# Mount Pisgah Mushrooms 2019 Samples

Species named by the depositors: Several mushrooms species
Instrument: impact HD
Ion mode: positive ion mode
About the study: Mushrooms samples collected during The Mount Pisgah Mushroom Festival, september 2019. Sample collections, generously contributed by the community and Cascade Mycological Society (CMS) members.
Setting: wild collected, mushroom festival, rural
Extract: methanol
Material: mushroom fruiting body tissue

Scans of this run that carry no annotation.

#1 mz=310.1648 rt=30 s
strong (>30%): 213.1057
medium (5-30%): 70.0337 116.0446 98.0326 126.0313 214.1090 310.1654
weak (<5%): 167.0959 195.0939 180.0677 129.0778 86.0667 136.0484 183.0925 272.0980 132.0763 166.0392 244.1036

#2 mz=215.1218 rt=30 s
strong (>30%): 116.0455 70.0339 154.0645 72.0496
medium (5-30%): 81.0410 155.0488 155.0655 182.0719 108.0535 95.0430 109.0375 196.0859 110.0419 95.0356 91.0255 138.0797 94.0372
weak (<5%): 84.9987

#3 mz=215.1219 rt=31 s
strong (>30%): 116.0447 154.0647 70.0342 72.0494
medium (5-30%): 81.0400 109.0379 155.0482 108.0541 95.0431 94.0369 117.0480 86.0306
weak (<5%): 82.0445 196.0897 86.0662 110.0417 182.0737 81.0041

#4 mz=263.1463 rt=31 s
strong (>30%): 114.0290 131.0574 86.0310 116.0445 200.1097 132.0413 70.0337
medium (5-30%): 131.0341 218.0768 110.0427 69.0396 97.0370 86.0672 149.0699 73.0347 182.0956 84.0529 85.0470

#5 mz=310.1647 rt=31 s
strong (>30%): 213.1061
medium (5-30%): 116.0452 70.0340 98.0319 214.1105 126.0303 195.0949
weak (<5%): 136.0507 310.1625 167.0963 166.0412 244.1025 154.9792 129.0773 148.0529 86.0671 272.0986 192.9471

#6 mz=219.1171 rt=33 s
strong (>30%): 86.0310 131.0569 70.0339 114.0292 116.0451
medium (5-30%): 86.0687 72.0493 145.0539 132.0416 95.0333 96.0175 84.0512 84.0150 68.0177 98.0334 147.0670
weak (<5%): 85.0472 88.0830

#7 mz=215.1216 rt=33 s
strong (>30%): 116.0451 154.0644 109.0384 70.0339 81.0399 155.0488 72.0495
medium (5-30%): 79.0242 108.0546 91.0259 86.0310 95.0446 86.0671 156.0520 110.0445 137.0365 82.0446
weak (<5%): 121.0537

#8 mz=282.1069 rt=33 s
strong (>30%): 136.0381 120.0553 150.0551
medium (5-30%): 166.0652 152.0337 103.0272 121.0588 137.0398 151.0393
weak (<5%): 167.0672 153.0202 131.0260 151.0589 179.0077 101.0322 84.0523 149.0370 110.0429

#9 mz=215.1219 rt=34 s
strong (>30%): 116.0450 154.0643 70.0340 72.0499
medium (5-30%): 109.0384 81.0403 155.0498 155.0659 100.0482 86.0669 108.0546 91.0255
weak (<5%): 95.0436 110.0416 109.0597 182.0742 114.0283 98.9479

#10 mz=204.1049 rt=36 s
strong (>30%): 158.0961
medium (5-30%): 98.0689 102.0283 116.0450 88.0104 176.1010
weak (<5%): 159.0996 176.0620 148.0648 121.0496 177.0835 86.0667 159.0705 131.0347 114.0282 120.0312 116.0814 84.9996

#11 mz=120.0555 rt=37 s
strong (>30%): 103.0267 77.0081 91.0266 105.0163 95.0218
medium (5-30%): 102.0200 120.0558 104.0303 105.0423 93.0406 92.0297 118.0384

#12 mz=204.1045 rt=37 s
strong (>30%): 158.0963
medium (5-30%): 98.0688 102.0275 88.0097 176.0986 116.0432 159.0999 131.0375 122.0726 149.0828 177.0849 93.0177
weak (<5%): 134.0714 123.0302 132.0563 148.0624 176.0617 175.0680

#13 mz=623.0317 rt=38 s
strong (>30%): 623.0313 540.0031 477.9839
medium (5-30%): 558.0153 475.9895 393.9638 455.9817 415.9661 413.9707 541.0059 331.9435 351.9502 289.9306
weak (<5%): 352.9334 457.9784

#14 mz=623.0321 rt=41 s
strong (>30%): 623.0319 540.0040 558.0143
medium (5-30%): 477.9850 475.9899 393.9631 455.9827 413.9709 331.9430 415.9652 541.0063 457.9785 351.9509
weak (<5%): 289.9304 395.9601

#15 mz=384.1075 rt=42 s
strong (>30%): 252.0581
medium (5-30%): 162.0562 234.0467 188.0375 136.0383 192.0327 253.0611 206.0496
weak (<5%): 384.1065

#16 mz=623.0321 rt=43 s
strong (>30%): 623.0309 540.0029
medium (5-30%): 477.9853 558.0153 475.9902 455.9816 393.9623 413.9687 415.9656 541.0054 331.9425 242.0834 351.9516 289.9307
weak (<5%): 353.9464

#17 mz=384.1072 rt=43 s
strong (>30%): 252.0580
medium (5-30%): 162.0564 188.0375 234.0462 192.0325 136.0382 206.0497 253.0608
weak (<5%): 384.1063 148.0395 163.0583

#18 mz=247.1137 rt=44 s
strong (>30%): 86.0673 141.0790 113.0816 88.0106 166.0656 109.9974 132.0782
medium (5-30%): 201.1044 156.0798 124.0147 97.9965 69.9985 142.0824 187.0873 184.0771 138.0684
weak (<5%): 87.0714 212.0749

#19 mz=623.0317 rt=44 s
strong (>30%): 623.0308 540.0033 477.9849
medium (5-30%): 558.0150 475.9892 393.9644 455.9822 413.9693 415.9651 331.9438 541.0062 457.9773 289.9316 351.9514
weak (<5%): 373.9565

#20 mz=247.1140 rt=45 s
strong (>30%): 86.0674 141.0790 113.0810 109.9976 88.0109
medium (5-30%): 166.0648 132.0787 156.0795 124.0138 69.9973 201.1062 97.9966 142.0829 187.0890 85.0104 105.0419 212.0739
weak (<5%): 100.0118

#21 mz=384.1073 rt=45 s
strong (>30%): 252.0577
medium (5-30%): 162.0560 234.0462 192.0329 188.0377 136.0381 253.0603 206.0495
weak (<5%): 384.1061 148.0392

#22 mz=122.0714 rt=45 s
strong (>30%): 105.0430 103.0270 77.0083 79.0244 105.0179
medium (5-30%): 95.0214 106.0461 104.0310 78.0123
weak (<5%): 106.0211 80.0276

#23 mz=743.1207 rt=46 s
strong (>30%): 622.0284
medium (5-30%): 105.0430 623.0311 122.0716
weak (<5%): 624.0320 540.0032

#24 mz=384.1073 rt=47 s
strong (>30%): 252.0579
medium (5-30%): 162.0561 234.0462 192.0327 188.0377 136.0381 206.0495 253.0605
weak (<5%): 384.1069 148.0392 163.0587

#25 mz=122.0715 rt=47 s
strong (>30%): 105.0431 103.0273 77.0085 79.0242 105.0179
medium (5-30%): 106.0468 95.0213 104.0311
weak (<5%): 80.0278 106.0207 78.0118

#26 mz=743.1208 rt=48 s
strong (>30%): 622.0285
medium (5-30%): 122.0713 623.0323 105.0431
weak (<5%): 540.0015 624.0323

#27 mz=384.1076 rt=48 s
strong (>30%): 252.0581
medium (5-30%): 162.0562 188.0376 234.0463 192.0329 136.0381 206.0497 253.0604
weak (<5%): 384.1061 163.0583 148.0395

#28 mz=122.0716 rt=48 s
strong (>30%): 105.0431 103.0271 77.0084 105.0180 79.0244
medium (5-30%): 95.0217 106.0471 104.0320 78.0113
weak (<5%): 80.0273 106.0212

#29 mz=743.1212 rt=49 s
strong (>30%): 622.0284
medium (5-30%): 122.0714 623.0306 105.0430
weak (<5%): 540.0049

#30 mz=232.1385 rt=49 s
strong (>30%): 84.9994
medium (5-30%): 230.0773 144.0796 232.1383 86.0675 173.0617 137.0381 127.0104
weak (<5%): 105.0430 116.0451 203.0686 86.0030 91.0274 158.9757 187.0369 162.0341 84.0510 156.0667
